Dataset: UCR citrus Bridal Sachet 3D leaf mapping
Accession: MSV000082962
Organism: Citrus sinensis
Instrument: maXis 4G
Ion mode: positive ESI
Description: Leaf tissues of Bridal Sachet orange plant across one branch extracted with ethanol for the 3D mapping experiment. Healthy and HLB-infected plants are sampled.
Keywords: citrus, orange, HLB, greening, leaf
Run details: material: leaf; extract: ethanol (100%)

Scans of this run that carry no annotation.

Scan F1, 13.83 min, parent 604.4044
# Peak m/z,Int.
87.0251,0.06
89.0609,0.25
129.9880,0.05
133.0704,0.06
133.0875,0.05
144.0728,0.05
146.9167,0.05
147.0755,0.05
150.0640,0.06
205.2085,0.05
230.0020,0.05
233.1924,0.23
243.1461,0.07
255.1682,0.06
259.2001,0.06
263.9493,0.05
276.9217,0.06
277.2117,0.14
298.9715,0.06
309.1982,0.11
310.3146,0.07
448.2603,0.10
475.2614,0.05
480.9679,0.05
491.3108,0.10
500.7971,0.17
508.7768,0.05
537.3378,0.18
538.3951,0.05
539.2613,0.05
543.3045,0.07
571.3306,0.05
595.3408,0.06
602.5465,0.05
602.8430,0.07
604.4052,1.00

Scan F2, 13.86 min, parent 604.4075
# Peak m/z,Int.
87.9781,0.08
89.0633,0.10
93.0641,0.06
117.0854,0.06
133.0795,0.18
158.9662,0.07
177.1095,0.06
183.0999,0.08
199.1185,0.07
217.1765,0.07
221.1401,0.06
227.1204,0.07
233.1884,0.26
263.2064,0.10
265.9678,0.06
277.1520,0.07
289.1409,0.06
300.9884,0.07
309.2242,0.08
317.1832,0.07
328.7431,0.08
378.9506,0.07
433.9555,0.07
437.2284,0.06
447.2833,0.08
472.9313,0.06
481.2578,0.07
522.3943,0.06
537.3365,0.31
538.3001,0.11
538.3633,0.10
567.3323,0.06
593.8555,0.06
601.3141,0.10
602.3565,0.12
604.4076,1.00

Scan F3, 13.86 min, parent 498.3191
# Peak m/z,Int.
121.0650,0.03
177.1166,0.03
226.9532,0.03
276.1688,0.03
348.2401,0.02
361.2370,0.02
430.7550,0.04
433.2373,0.03
437.2339,0.02
489.3056,0.08
494.3198,0.03
495.3204,1.00
496.2669,0.02
496.3241,0.19
496.3756,0.04

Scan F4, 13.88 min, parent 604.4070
# Peak m/z,Int.
89.0591,0.23
121.0536,0.09
128.9541,0.08
131.0705,0.07
158.9552,0.07
175.0759,0.07
177.1114,0.06
212.0831,0.07
215.9958,0.06
233.1927,0.12
243.1467,0.08
244.1477,0.11
260.0756,0.06
272.1817,0.09
275.1990,0.09
277.2133,0.23
315.2188,0.09
391.8515,0.07
401.7406,0.08
406.9481,0.08
471.3317,0.08
475.2265,0.08
476.2067,0.08
491.9090,0.11
535.3389,0.06
537.3322,0.41
538.3394,0.13
538.3856,0.11
563.3842,0.07
566.9476,0.06
587.3895,0.07
596.8573,0.06
600.4250,0.07
601.3328,0.07
601.3901,0.08
604.4078,1.00

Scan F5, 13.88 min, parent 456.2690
# Peak m/z,Int.
134.0882,0.07
144.0751,0.08
155.0578,0.06
162.9959,0.06
163.1120,0.07
171.0548,0.07
175.0776,0.06
183.0729,0.06
188.1013,0.08
226.9533,0.06
232.0927,0.07
254.1434,0.09
254.8935,0.07
275.8844,0.05
279.0619,0.07
287.1461,0.06
288.0959,0.08
304.6959,0.08
375.1987,0.06
376.2120,0.12
389.6951,0.12
390.2251,0.12
391.1877,0.07
410.3210,0.06
438.2430,0.06
445.2891,0.09
445.7683,0.06
451.2219,0.12
454.2106,0.07
456.2682,1.00

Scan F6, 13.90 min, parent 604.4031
# Peak m/z,Int.
87.0399,0.08
119.0861,0.08
121.0638,0.08
131.0741,0.17
133.0842,0.38
147.0772,0.07
149.0926,0.07
151.9715,0.08
158.9669,0.09
166.0895,0.10
177.1109,0.18
185.8994,0.07
189.0894,0.09
211.1208,0.07
233.1907,0.21
240.9090,0.07
277.2142,0.21
302.0116,0.09
317.2044,0.09
317.6965,0.09
335.8611,0.12
365.2779,0.11
479.2267,0.08
491.2776,0.13
500.7996,0.10
537.2697,0.11
537.3356,0.56
538.3408,0.14
566.3352,0.09
567.3215,0.10
591.3645,0.12
596.8906,0.09
596.9281,0.13
597.4166,0.10
602.3210,0.08
604.4100,1.00

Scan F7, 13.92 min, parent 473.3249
# Peak m/z,Int.
87.0500,0.21
89.0601,0.19
121.0647,0.19
133.0865,0.66
152.1171,0.21
165.0906,0.34
184.8799,0.22
209.1136,0.30
210.1141,0.42
221.1375,0.58
233.1848,0.46
234.1932,0.46
265.1660,0.23
276.1572,0.73
277.1834,0.21
277.2147,0.93
293.6981,0.21
295.6970,0.31
304.6938,0.19
309.1853,0.26
337.1498,0.23
343.1906,0.22
347.1732,0.21
359.2039,0.61
368.7597,0.21
389.2080,0.19
397.2351,0.20
405.2764,0.26
408.7645,0.36
456.8116,0.24
459.2805,0.99
464.8074,0.19
467.2892,1.00
467.8211,0.20
471.3448,0.24
473.3186,0.30

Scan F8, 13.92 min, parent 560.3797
# Peak m/z,Int.
89.0574,0.16
90.9755,0.08
113.1294,0.14
121.0630,0.27
133.0873,0.33
147.0768,0.14
150.1045,0.09
162.9964,0.10
165.0880,0.16
177.1121,0.27
199.0512,0.08
199.1440,0.12
209.1221,0.09
226.9523,0.12
227.9606,0.07
232.8927,0.07
233.1940,0.18
267.0207,0.07
277.2194,0.27
282.2759,0.15
317.2046,0.10
347.0097,0.09
350.9846,0.09
359.2263,0.10
412.2460,0.11
427.2952,0.10
434.2996,0.07
435.2112,0.08
456.2706,0.14
471.3206,0.10
493.3085,0.10
494.3232,0.10
499.2967,0.07
515.3541,0.12
525.3839,0.10
560.3840,1.00

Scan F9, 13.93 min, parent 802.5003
# Peak m/z,Int.
155.0747,0.02
183.0980,0.02
199.0926,0.03
227.1250,0.02
232.0927,0.02
243.1232,0.04
271.1592,0.03
287.1488,0.04
315.1807,0.02
331.1655,0.02
375.1978,0.03
391.1837,0.02
435.2180,0.02
463.2531,0.02
479.2413,0.02
479.2846,0.02
480.2471,0.02
523.2761,0.03
551.3074,0.03
553.3135,0.02
669.4181,0.09
670.4168,0.02
729.4219,0.02
730.4193,0.02
798.5511,0.10
799.5625,0.03
800.5107,0.02
802.5017,1.00

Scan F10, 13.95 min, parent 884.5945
# Peak m/z,Int.
87.0412,0.02
89.0584,0.12
121.0676,0.02
122.0752,0.02
133.0845,0.11
147.0815,0.04
175.0942,0.02
191.1087,0.02
208.0976,0.02
221.1332,0.02
233.1922,0.03
234.1922,0.05
246.1091,0.02
247.1088,0.02
277.2110,0.07
321.2466,0.04
351.2048,0.03
409.1339,0.02
493.2767,0.02
522.2939,0.02
549.7331,0.02
581.3652,0.02
582.3772,0.03
636.6362,0.02
713.3601,0.03
713.4446,0.23
713.5308,0.03
714.4511,0.13
715.4428,0.03
757.4727,0.07
759.4800,0.03
819.3355,0.03
867.5553,0.06
868.5737,0.04
869.5698,0.03
884.5947,1.00

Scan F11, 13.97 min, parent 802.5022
# Peak m/z,Int.
155.0663,0.01
199.0903,0.02
215.0852,0.01
218.0744,0.01
227.1269,0.02
232.0918,0.01
278.2192,0.01
287.1436,0.03
306.1120,0.01
376.2142,0.01
463.2496,0.04
507.2656,0.01
551.3123,0.02
567.2986,0.02
568.3036,0.02
669.4175,0.07
670.4095,0.01
713.4547,0.02
729.4101,0.04
731.4446,0.01
783.5027,0.01
798.5479,0.08
798.7352,0.01
799.5422,0.02
800.5457,0.01
802.4996,1.00

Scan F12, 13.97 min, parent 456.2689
# Peak m/z,Int.
121.0630,0.04
131.0699,0.05
133.0847,0.04
135.0814,0.05
165.0860,0.04
166.0918,0.08
175.0967,0.04
177.1095,0.05
193.1172,0.08
203.8873,0.08
232.1385,0.07
233.2014,0.05
234.1616,0.08
242.8547,0.04
254.1417,0.04
277.2166,0.10
286.9890,0.05
295.1077,0.06
303.2383,0.06
304.1985,0.07
323.1657,0.04
329.1618,0.05
383.2818,0.05
389.2152,0.07
390.2057,0.04
408.2083,0.04
437.2090,0.06
445.2409,0.04
445.2834,0.12
451.2111,0.04
451.2382,0.07
453.2724,0.07
453.7893,0.07
454.2920,0.04
454.3775,0.05
456.2672,1.00

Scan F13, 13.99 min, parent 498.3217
# Peak m/z,Int.
87.0331,0.02
89.0600,0.02
90.9794,0.02
133.0834,0.04
166.0898,0.02
226.9480,0.06
287.1418,0.03
305.1508,0.02
306.1634,0.02
323.7248,0.02
430.7646,0.05
433.2392,0.03
433.7436,0.03
487.8481,0.02
489.8043,0.05
490.3075,0.02
494.3102,0.05
495.2234,0.03
495.2628,0.05
495.3203,1.00
495.8347,0.03
496.3216,0.24

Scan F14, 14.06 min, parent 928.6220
# Peak m/z,Int.
89.0604,0.14
133.0897,0.11
135.0855,0.04
147.0752,0.04
165.0921,0.05
209.1192,0.04
225.0428,0.09
226.9622,0.08
233.1894,0.10
243.1208,0.04
277.2169,0.12
299.0598,0.09
344.8906,0.05
355.0672,0.07
371.1044,0.16
374.0917,0.04
374.2338,0.05
420.8855,0.06
429.0930,0.06
430.0813,0.05
445.1227,0.05
447.1245,0.06
463.2623,0.05
625.3750,0.04
626.4052,0.05
669.4147,0.09
757.4776,0.28
758.4745,0.27
759.4701,0.05
801.5043,0.12
802.4987,0.05
845.4766,0.04
868.4387,0.05
911.6045,0.04
926.6681,0.04
928.6266,1.00

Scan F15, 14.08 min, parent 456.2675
# Peak m/z,Int.
89.0556,0.23
101.0756,0.08
113.1262,0.06
133.0842,0.11
147.0807,0.07
165.0884,0.08
183.1019,0.08
185.8961,0.08
190.9007,0.06
210.1167,0.15
216.0953,0.06
226.9475,0.06
254.1437,0.15
271.1591,0.07
276.1566,0.13
293.1497,0.07
298.1617,0.09
304.1944,0.07
305.1844,0.07
345.1975,0.08
347.1707,0.07
352.8003,0.06
367.1952,0.09
386.0276,0.06
389.2172,0.17
415.2484,0.08
423.2849,0.06
445.2845,0.17
451.2354,0.08
452.3169,0.07
453.2349,0.07
453.7813,0.10
456.2672,1.00

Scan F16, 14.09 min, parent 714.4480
# Peak m/z,Int.
171.0628,0.02
199.0935,0.03
215.0882,0.01
243.1202,0.02
287.1480,0.02
375.1979,0.03
463.2506,0.02
641.3469,0.02
710.4886,0.03
711.4945,0.03
714.4489,1.00

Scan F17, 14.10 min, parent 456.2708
# Peak m/z,Int.
82.9429,0.06
89.0549,0.07
113.1126,0.05
121.0643,0.04
144.0787,0.05
163.0707,0.04
165.0938,0.07
166.0923,0.05
210.1183,0.04
218.0725,0.06
219.8929,0.04
234.1792,0.05
243.1235,0.05
261.1261,0.06
277.2192,0.04
305.1488,0.04
309.1368,0.05
318.9935,0.06
320.1882,0.05
321.2390,0.04
326.2109,0.06
342.7747,0.05
363.1708,0.04
388.8332,0.05
389.2114,0.07
407.1906,0.06
437.2320,0.04
439.9474,0.05
445.2811,0.08
453.2142,0.06
453.7892,0.09
454.2681,0.07
454.3033,0.05
456.2719,1.00

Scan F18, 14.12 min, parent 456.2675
# Peak m/z,Int.
89.0511,0.08
90.9785,0.06
103.0379,0.05
114.1352,0.06
121.0504,0.07
133.0839,0.20
135.1112,0.07
137.0172,0.08
184.8869,0.09
185.0645,0.06
192.1147,0.07
219.7461,0.06
226.9479,0.09
232.1259,0.19
233.1967,0.11
253.1372,0.06
290.9661,0.07
291.0820,0.05
305.1558,0.05
317.1683,0.05
329.1802,0.05
389.2396,0.08
394.2107,0.05
407.1996,0.06
453.2038,0.06
453.8036,0.06
454.2064,0.07
454.2932,0.06
456.2673,1.00

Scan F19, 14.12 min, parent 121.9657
# Peak m/z,Int.
121.9664,1.00

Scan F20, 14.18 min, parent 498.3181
# Peak m/z,Int.
89.0600,0.06
133.0828,0.03
177.1066,0.03
210.1167,0.02
226.9491,0.04
232.1313,0.06
233.1909,0.05
265.1692,0.03
277.2164,0.04
294.9364,0.03
326.2088,0.02
431.7632,0.03
433.2467,0.03
433.7416,0.03
487.3297,0.03
489.8024,0.04
494.3099,0.05
495.2247,0.02
495.3210,1.00
496.3247,0.30

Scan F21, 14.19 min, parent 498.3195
# Peak m/z,Int.
124.0812,0.02
133.0842,0.05
147.0758,0.04
155.0734,0.05
156.0737,0.03
166.0900,0.06
177.1117,0.03
178.1173,0.03
188.1011,0.03
210.1128,0.02
221.1276,0.02
226.9484,0.05
233.1823,0.02
274.1812,0.02
277.2056,0.03
294.9492,0.03
304.1970,0.04
331.1678,0.03
361.2381,0.03
378.7464,0.02
430.7639,0.03
433.2497,0.06
451.2255,0.05
451.3581,0.02
478.9060,0.02
486.8081,0.03
487.3307,0.05
487.8454,0.03
489.3016,0.02
489.8066,0.05
490.3089,0.03
494.2946,0.03
495.2481,0.03
495.3209,1.00
495.8346,0.04
496.3196,0.27

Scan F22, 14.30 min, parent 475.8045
# Peak m/z,Int.
87.0460,0.45
89.0570,0.59
113.1315,0.33
121.0610,0.53
133.0837,0.35
147.0808,0.87
161.1120,0.31
166.0834,0.42
177.0918,0.33
177.1126,0.76
188.0970,0.33
209.1247,0.37
210.1181,1.00
220.0829,0.37
221.1193,0.31
233.1861,0.49
254.1353,0.35
265.1542,0.39
265.1817,0.36
271.1583,0.38
282.1788,0.56
307.1537,0.31
321.2386,0.60
349.1801,0.33
365.1956,0.29
371.2439,0.52
377.1906,0.37
401.2489,0.33
408.7519,0.37
411.7263,0.77
441.2626,0.32
459.2947,0.93
464.8195,0.58
465.3124,0.31
467.2883,0.47
475.7974,0.46

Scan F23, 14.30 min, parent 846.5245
# Peak m/z,Int.
89.0614,0.02
199.0890,0.03
227.1222,0.02
233.1901,0.03
271.1475,0.02
277.2146,0.03
278.2241,0.02
303.0001,0.02
311.2945,0.31
312.2984,0.07
315.1812,0.02
331.1689,0.04
347.1687,0.02
391.1993,0.02
419.2258,0.05
420.2234,0.02
433.2433,0.02
435.2332,0.02
519.2495,0.02
523.2770,0.02
595.3342,0.03
611.3220,0.02
625.3997,0.02
669.4286,0.04
670.4104,0.02
713.4406,0.15
714.4589,0.05
773.4220,0.02
842.5801,0.11
842.6695,0.08
843.5222,0.03
843.5730,0.03
843.6789,0.10
844.5824,0.02
844.6761,0.06
846.5278,1.00

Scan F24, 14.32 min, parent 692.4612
# Peak m/z,Int.
89.0590,0.15
121.0648,0.11
129.9850,0.08
133.0845,0.25
147.0801,0.08
162.9960,0.07
163.1133,0.06
181.0110,0.07
195.1317,0.08
204.1492,0.07
216.9229,0.09
219.1503,0.08
233.1868,0.26
256.9911,0.10
277.2108,0.11
290.9326,0.06
293.2808,0.10
313.1661,0.07
321.1530,0.08
357.9792,0.06
389.2672,0.08
450.7515,0.10
479.2904,0.07
500.8061,0.07
551.8141,0.07
558.8691,0.07
559.4960,0.16
580.8077,0.07
588.3528,0.09
625.3892,0.80
626.3939,0.33
627.3744,0.08
632.4500,0.07
660.4381,0.08
688.3995,0.10
692.4535,1.00

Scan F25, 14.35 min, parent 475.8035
# Peak m/z,Int.
89.0578,0.40
117.0902,0.14
119.0863,0.12
133.0854,0.57
165.0925,0.19
166.0913,0.52
177.1074,0.43
188.1012,0.54
216.9211,0.14
221.1388,0.36
232.1245,0.21
233.1863,0.14
265.1618,0.12
277.2155,0.18
298.1693,0.12
299.1703,0.13
304.2095,0.13
326.2084,0.12
326.7108,0.15
336.2641,0.11
366.1706,0.13
371.2293,0.13
408.7542,0.18
409.7680,0.17
411.2336,0.25
411.7268,0.17
419.2065,0.12
451.2263,0.22
459.2808,1.00
460.2923,0.17
466.3321,0.15
467.2922,0.29
467.7951,0.27
475.7998,0.22

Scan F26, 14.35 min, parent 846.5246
# Peak m/z,Int.
90.9757,0.02
121.0669,0.02
125.0575,0.02
133.0870,0.04
186.0745,0.01
226.9488,0.02
234.1903,0.03
235.2051,0.01
243.1177,0.04
253.0238,0.01
271.1645,0.02
277.2108,0.01
279.1530,0.02
311.2916,0.07
315.1768,0.01
419.2306,0.02
435.2202,0.04
551.3054,0.02
568.2928,0.02
581.3790,0.02
713.4448,0.14
714.4502,0.04
747.3484,0.02
757.4661,0.02
758.4894,0.04
773.4243,0.02
825.5375,0.03
826.5626,0.01
842.5745,0.08
842.6793,0.05
843.5288,0.02
843.5773,0.03
843.6773,0.04
844.5330,0.01
844.6580,0.02
846.5271,1.00

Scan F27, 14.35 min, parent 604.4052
# Peak m/z,Int.
120.0547,0.08
121.0613,0.07
132.0525,0.07
133.0832,0.13
150.0662,0.06
152.9922,0.06
163.0021,0.10
165.0946,0.07
177.1097,0.18
216.9193,0.11
226.9514,0.06
233.1894,0.12
234.1944,0.06
254.1446,0.06
265.1650,0.06
277.2185,0.06
299.9778,0.06
323.1700,0.06
353.2143,0.05
361.9695,0.05
409.2098,0.05
436.7694,0.07
468.0110,0.06
479.2842,0.06
495.2547,0.07
537.3455,0.41
538.3251,0.21
538.3670,0.06
559.3710,0.08
587.3591,0.07
589.3802,0.10
591.3514,0.06
596.8922,0.06
597.4253,0.06
601.3503,0.07
604.4052,1.00

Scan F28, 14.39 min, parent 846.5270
# Peak m/z,Int.
133.0856,0.02
199.0925,0.04
234.1937,0.02
244.1227,0.02
257.1377,0.02
262.1052,0.02
277.2176,0.02
287.1375,0.02
303.1342,0.04
331.1733,0.02
334.0619,0.02
404.8161,0.02
435.2204,0.03
478.3492,0.02
479.2585,0.02
554.9626,0.02
581.3613,0.02
625.4183,0.02
639.3563,0.03
669.4196,0.01
708.0191,0.02
713.4518,0.10
714.4464,0.04
715.4561,0.02
733.4099,0.02
757.4853,0.02
773.4265,0.02
842.5141,0.03
842.5762,0.12
842.6666,0.02
843.4943,0.02
843.5734,0.05
843.6668,0.02
844.1183,0.02
844.5590,0.02
846.5253,1.00

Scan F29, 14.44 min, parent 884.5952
# Peak m/z,Int.
89.0592,0.08
121.0623,0.03
133.0858,0.17
147.0830,0.09
149.0943,0.06
163.1123,0.04
177.1154,0.10
211.1276,0.04
221.1390,0.04
233.1920,0.19
234.1940,0.03
271.1603,0.06
277.2153,0.17
310.1009,0.03
311.2975,0.06
397.2493,0.04
411.1542,0.03
419.2248,0.04
480.8412,0.03
551.3109,0.04
560.7615,0.03
648.4224,0.03
713.4458,0.20
714.4484,0.06
715.4399,0.05
757.4957,0.06
801.4985,0.07
803.5295,0.03
845.5245,0.05
867.5743,0.11
868.5364,0.04
868.5800,0.03
869.5821,0.06
870.5685,0.03
882.5933,0.04
884.5965,1.00

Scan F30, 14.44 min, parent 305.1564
# Peak m/z,Int.
87.9745,0.02
210.1152,0.02
240.0901,0.02
287.2047,0.01
303.1413,0.16
305.1567,1.00

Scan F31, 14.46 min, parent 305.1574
# Peak m/z,Int.
90.9752,0.01
91.0533,0.02
92.0564,0.01
152.9718,0.02
168.9708,0.02
212.2338,0.03
238.9509,0.02
303.1432,0.13
305.1559,1.00

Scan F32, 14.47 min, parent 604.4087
# Peak m/z,Int.
89.0562,0.17
94.0756,0.09
133.0829,0.19
135.0017,0.09
147.0758,0.09
163.9907,0.08
175.0848,0.08
197.0070,0.08
206.8912,0.09
226.9597,0.14
233.1914,0.20
234.1794,0.11
243.1536,0.10
259.2006,0.15
262.1234,0.12
267.0244,0.08
277.2187,0.12
334.8288,0.09
361.2295,0.08
437.2379,0.09
472.2464,0.09
478.7844,0.08
481.3169,0.11
494.3278,0.08
500.2903,0.09
537.3424,0.35
537.8104,0.10
540.8337,0.11
559.3778,0.13
561.0059,0.08
567.4533,0.08
589.3985,0.10
599.3977,0.09
601.3335,0.13
601.4934,0.08
604.4088,1.00

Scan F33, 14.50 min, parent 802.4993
# Peak m/z,Int.
87.0430,0.01
171.0632,0.02
178.1197,0.02
199.0950,0.02
215.0901,0.02
216.9220,0.02
235.9606,0.02
259.1140,0.02
271.1503,0.05
277.2173,0.02
287.1447,0.03
311.2925,0.03
463.2529,0.03
464.2545,0.02
479.2364,0.02
551.3114,0.03
567.2938,0.02
669.4162,0.05
729.4122,0.02
798.5518,0.11
799.4598,0.02
799.5379,0.02
800.4697,0.02
802.4999,1.00

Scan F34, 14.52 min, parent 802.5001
# Peak m/z,Int.
87.0429,0.01
133.0875,0.03
171.0607,0.02
215.0880,0.01
226.9523,0.02
233.1877,0.01
235.1983,0.01
287.1495,0.03
303.1382,0.02
304.1469,0.02
347.1776,0.01
375.1960,0.03
391.1923,0.03
479.2415,0.01
507.2695,0.01
523.2844,0.01
567.2975,0.03
669.4073,0.04
729.3878,0.02
730.4048,0.02
781.5159,0.03
798.5524,0.07
799.5589,0.04
800.5348,0.01
802.5005,1.00

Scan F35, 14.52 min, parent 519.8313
# Peak m/z,Int.
89.0600,0.72
90.0648,0.22
90.9755,0.27
102.0680,0.16
117.0910,0.15
121.0566,0.16
131.0690,0.13
133.0862,1.00
175.1499,0.19
177.1127,0.38
188.1046,0.30
210.1209,0.45
233.1974,0.24
243.1533,0.19
276.1525,0.17
277.2231,0.26
452.7767,0.27
453.2818,0.29
455.2536,0.20
455.7617,0.17
456.1582,0.13
483.2800,0.18
503.3157,0.65
508.8354,0.27
509.3433,0.24
511.3269,0.33
511.8249,0.54
512.3232,0.17
516.7859,0.40
517.2177,0.26
517.3510,0.41
517.8511,0.16

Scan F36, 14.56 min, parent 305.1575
# Peak m/z,Int.
87.9765,0.03
91.0546,0.08
159.0406,0.03
212.2274,0.04
213.2491,0.03
249.1317,0.03
285.9752,0.02
303.1456,0.09
305.1587,1.00

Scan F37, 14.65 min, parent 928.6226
# Peak m/z,Int.
87.0416,0.15
89.0593,0.10
106.9494,0.09
121.0633,0.08
128.9539,0.08
133.0855,0.09
147.0712,0.06
177.1089,0.07
226.9495,0.26
233.1702,0.06
233.1943,0.13
234.1932,0.09
234.8894,0.07
252.8733,0.12
259.1997,0.06
277.2175,0.21
306.9120,0.10
321.2407,0.07
346.8906,0.07
364.8167,0.06
364.9285,0.06
396.9472,0.09
405.7784,0.08
444.8605,0.09
452.7948,0.06
460.7921,0.08
468.7721,0.06
477.8151,0.07
529.8444,0.07
552.6794,0.06
680.8461,0.07
734.7562,0.07
911.6077,0.10
912.6306,0.15
926.1411,0.09
928.6168,1.00

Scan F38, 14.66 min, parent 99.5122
# Peak m/z,Int.
76.9377,0.08
88.0049,0.30
89.0052,0.14
92.9514,0.11
97.0101,1.00
98.0067,0.21

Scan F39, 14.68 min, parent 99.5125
# Peak m/z,Int.
74.9399,0.05
79.0021,0.03
87.0040,0.02
88.0046,0.22
89.0012,0.06
94.9416,0.03
97.0099,1.00
98.0079,0.23

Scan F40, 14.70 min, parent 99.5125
# Peak m/z,Int.
78.9991,0.08
79.9994,0.04
88.0043,0.42
89.0022,0.12
91.0826,0.06
92.9473,0.05
97.0094,1.00
98.0082,0.31
